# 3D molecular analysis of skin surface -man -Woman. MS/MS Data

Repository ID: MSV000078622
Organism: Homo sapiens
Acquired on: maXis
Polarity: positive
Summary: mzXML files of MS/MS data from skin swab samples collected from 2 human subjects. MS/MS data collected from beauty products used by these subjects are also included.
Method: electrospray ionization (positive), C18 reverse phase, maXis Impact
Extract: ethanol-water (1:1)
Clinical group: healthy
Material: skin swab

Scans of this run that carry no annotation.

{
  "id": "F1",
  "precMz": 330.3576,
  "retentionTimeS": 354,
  "peakList": [[114.837,512],[131.001,451],[141.163,439],[164.146,463],[193.152,426],[207.212,365],[215.056,390],[231.098,524],[232.993,353],[237.222,536],[247.229,268],[265.257,171],[267.290,658],[269.265,536],[282.101,463],[285.904,439],[289.155,999],[292.306,451],[297.113,329],[311.259,378],[314.199,621],[316.240,426],[328.192,365],[328.351,390]]
}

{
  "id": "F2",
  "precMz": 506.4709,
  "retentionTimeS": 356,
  "peakList": [[115.091,812],[150.147,531],[173.079,749],[179.107,874],[190.153,671],[196.983,734],[211.071,546],[228.167,703],[232.219,640],[253.777,640],[260.157,562],[285.050,640],[337.274,624],[339.270,734],[349.157,624],[400.378,999],[404.229,640],[413.302,640],[429.079,780],[447.796,656],[461.196,718],[463.153,796],[481.153,593],[488.278,593],[489.739,890],[503.337,749],[504.269,703],[504.372,671]]
}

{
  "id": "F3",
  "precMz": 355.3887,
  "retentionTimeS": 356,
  "peakList": [[91.055,176],[103.088,124],[105.069,110],[107.051,242],[137.100,160],[150.057,118],[171.100,107],[184.166,129],[223.151,135],[246.860,124],[249.167,113],[271.248,107],[278.207,127],[294.205,132],[294.263,140],[295.082,127],[296.295,583],[297.295,127],[307.280,132],[313.184,999],[314.189,308],[315.182,140],[331.196,190],[331.231,118],[333.194,129],[337.245,129],[338.337,231],[340.227,116]]
}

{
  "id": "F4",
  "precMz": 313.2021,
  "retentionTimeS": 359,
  "peakList": [[141.090,381],[147.090,535],[149.061,642],[149.122,167],[181.156,512],[185.047,107],[188.021,524],[199.035,250],[207.152,535],[213.056,476],[223.095,500],[231.217,619],[241.085,405],[250.085,595],[250.176,167],[266.997,357],[268.298,452],[271.261,476],[272.163,524],[280.236,464],[281.290,524],[293.212,345],[295.226,999],[298.318,476],[306.750,405],[311.221,428]]
}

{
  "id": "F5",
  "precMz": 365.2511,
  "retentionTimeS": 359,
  "peakList": [[105.023,686],[137.095,445],[150.177,60],[151.097,602],[185.120,253],[205.009,457],[219.179,337],[237.143,397],[251.134,421],[288.968,493],[303.157,614],[307.221,205],[307.329,650],[323.229,481],[325.148,999],[326.134,457],[326.159,469],[329.683,517],[345.205,481],[349.148,349],[363.218,541],[363.260,554]]
}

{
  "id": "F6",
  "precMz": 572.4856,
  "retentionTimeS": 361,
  "peakList": [[105.065,946],[143.078,578],[147.117,789],[151.033,631],[181.119,771],[244.095,666],[246.263,771],[265.137,631],[272.130,631],[292.718,999],[293.097,894],[305.215,631],[319.235,806],[398.243,596],[429.117,754],[431.197,771],[445.080,596],[451.138,964],[468.114,684],[475.262,789],[497.313,613],[503.041,631],[503.305,789],[528.429,596],[558.348,649],[569.729,701],[570.351,649],[570.865,929]]
}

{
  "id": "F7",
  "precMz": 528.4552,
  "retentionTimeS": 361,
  "peakList": [[125.106,732],[130.074,766],[149.134,799],[164.113,649],[179.102,666],[187.097,699],[195.105,699],[199.064,766],[243.163,633],[266.114,566],[289.185,583],[293.216,716],[303.202,766],[335.188,633],[341.252,716],[351.131,566],[355.159,849],[401.227,732],[409.170,682],[411.177,716],[441.239,999],[452.856,666],[485.188,566],[486.184,682],[490.357,716],[511.337,649],[512.292,716],[526.366,583]]
}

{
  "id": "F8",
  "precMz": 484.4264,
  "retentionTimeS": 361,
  "peakList": [[169.127,360],[199.151,369],[201.059,378],[222.914,396],[225.156,432],[237.990,414],[279.261,522],[282.302,441],[288.174,387],[291.205,522],[318.233,423],[323.172,423],[351.129,423],[366.137,387],[368.170,396],[370.135,387],[371.116,369],[380.304,387],[392.170,432],[395.159,387],[399.343,441],[427.868,513],[447.801,360],[460.878,531],[461.182,441],[466.264,387],[467.244,513],[482.348,999]]
}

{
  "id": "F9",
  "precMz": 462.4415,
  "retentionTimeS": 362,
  "peakList": [[95.048,177],[102.092,180],[147.126,187],[153.139,160],[163.041,201],[178.155,187],[195.107,170],[209.012,170],[219.173,149],[226.212,215],[236.160,205],[293.188,166],[312.324,458],[313.333,257],[334.736,135],[337.209,166],[341.678,142],[349.183,170],[358.157,132],[360.383,142],[385.229,132],[408.735,198],[418.192,166],[442.351,212],[450.931,146],[460.211,149],[460.356,531],[460.400,999]]
}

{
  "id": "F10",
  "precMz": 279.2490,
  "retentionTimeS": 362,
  "peakList": [[96.092,414],[109.099,646],[123.118,938],[125.068,573],[133.100,560],[135.082,475],[137.132,426],[139.144,353],[149.139,573],[165.132,390],[172.166,731],[172.971,658],[179.147,439],[181.121,536],[187.144,439],[189.130,451],[199.963,670],[209.159,378],[220.224,841],[223.169,524],[233.075,597],[235.137,402],[261.226,999],[262.229,414],[265.254,451],[274.901,500],[277.178,609],[277.214,573]]
}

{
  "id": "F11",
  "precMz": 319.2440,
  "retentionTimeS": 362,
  "peakList": [[113.142,151],[115.053,534],[128.023,547],[130.026,589],[139.050,753],[177.086,657],[179.099,629],[199.145,575],[213.021,260],[229.067,794],[240.048,465],[283.175,493],[301.213,999],[302.229,493],[317.165,301],[317.201,561],[317.228,465],[317.289,370]]
}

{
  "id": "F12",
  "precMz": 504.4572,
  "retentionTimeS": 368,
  "peakList": [[115.115,962],[133.107,703],[171.071,999],[193.161,740],[197.886,629],[197.950,869],[253.293,907],[274.288,907],[282.222,703],[286.167,869],[291.191,685],[308.999,648],[343.022,703],[354.154,740],[363.192,980],[386.210,814],[398.337,962],[433.302,795],[443.021,888],[444.433,999],[445.281,666],[448.192,666],[456.381,629],[467.343,666],[485.341,721],[495.291,795],[501.279,907],[501.355,629]]
}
